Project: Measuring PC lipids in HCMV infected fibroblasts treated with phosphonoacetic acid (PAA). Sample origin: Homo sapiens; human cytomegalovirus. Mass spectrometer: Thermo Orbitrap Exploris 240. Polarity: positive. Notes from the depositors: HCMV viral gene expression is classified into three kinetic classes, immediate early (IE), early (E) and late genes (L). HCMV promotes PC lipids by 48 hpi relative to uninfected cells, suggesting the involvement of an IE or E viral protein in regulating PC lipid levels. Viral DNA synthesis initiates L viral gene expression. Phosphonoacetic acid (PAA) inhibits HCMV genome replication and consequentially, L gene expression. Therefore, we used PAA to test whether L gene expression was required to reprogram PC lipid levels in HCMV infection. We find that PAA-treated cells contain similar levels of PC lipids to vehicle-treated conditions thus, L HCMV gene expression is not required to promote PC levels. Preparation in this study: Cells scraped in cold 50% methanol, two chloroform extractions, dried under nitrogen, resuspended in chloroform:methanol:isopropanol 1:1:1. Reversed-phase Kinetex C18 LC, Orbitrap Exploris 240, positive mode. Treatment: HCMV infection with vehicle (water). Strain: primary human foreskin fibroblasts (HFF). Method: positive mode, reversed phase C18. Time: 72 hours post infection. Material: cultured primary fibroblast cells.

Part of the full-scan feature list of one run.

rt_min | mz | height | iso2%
14.31 | 799.7299 | 1.3e5 | -
14.31 | 489.3128 | 9.1e4 | -
14.31 | 682.4865 | 7.5e4 | -
14.31 | 491.3928 | 6.6e4 | -
14.33 | 948.9316 | 1.1e5 | -
14.33 | 1004.9570 | 9.2e4 | -
14.33 | 544.1374 | 9.0e4 | -
14.36 | 1030.9730 | 9.2e4 | -
14.38 | 211.1936 | 8.4e4 | -
14.39 | 858.8060 | 3.2e5 | -
14.39 | 900.8529 | 9.5e4 | -
14.39 | 974.9468 | 6.5e4 | -
14.41 | 943.9040 | 7.7e4 | -
14.44 | 533.4029 | 7.0e4 | -
14.46 | 1324.1011 | 1.5e5 | -
14.47 | 1281.0517 | 5.1e5 | 45
14.47 | 992.9582 | 2.8e5 | -
14.47 | 1365.1461 | 1.9e5 | -
14.47 | 1351.1299 | 1.7e5 | -
14.47 | 1178.0062 | 1.3e5 | -
14.47 | 1035.0054 | 9.4e4 | -
14.47 | 220.2060 | 9.3e4 | -
14.47 | 236.1726 | 7.2e4 | -
14.47 | 712.4858 | 7.1e4 | -
14.47 | 1287.0102 | 6.8e4 | -
14.47 | 237.1961 | 6.7e4 | -
14.49 | 838.8371 | 7.7e5 | 13
14.49 | 787.7301 | 6.8e5 | 17
14.49 | 884.8219 | 2.7e5 | -
14.49 | 803.7037 | 1.5e5 | -
14.49 | 453.3666 | 1.2e5 | -
14.49 | 592.4570 | 8.6e4 | -
14.49 | 447.3468 | 8.4e4 | -
14.49 | 1338.1183 | 7.8e4 | -
14.49 | 561.1589 | 7.5e4 | -
14.49 | 224.2010 | 7.2e4 | -
14.51 | 864.8529 | 7.8e5 | -
14.51 | 852.8505 | 6.8e5 | -
14.51 | 878.8686 | 6.8e5 | 18
14.51 | 813.7457 | 6.6e5 | 20
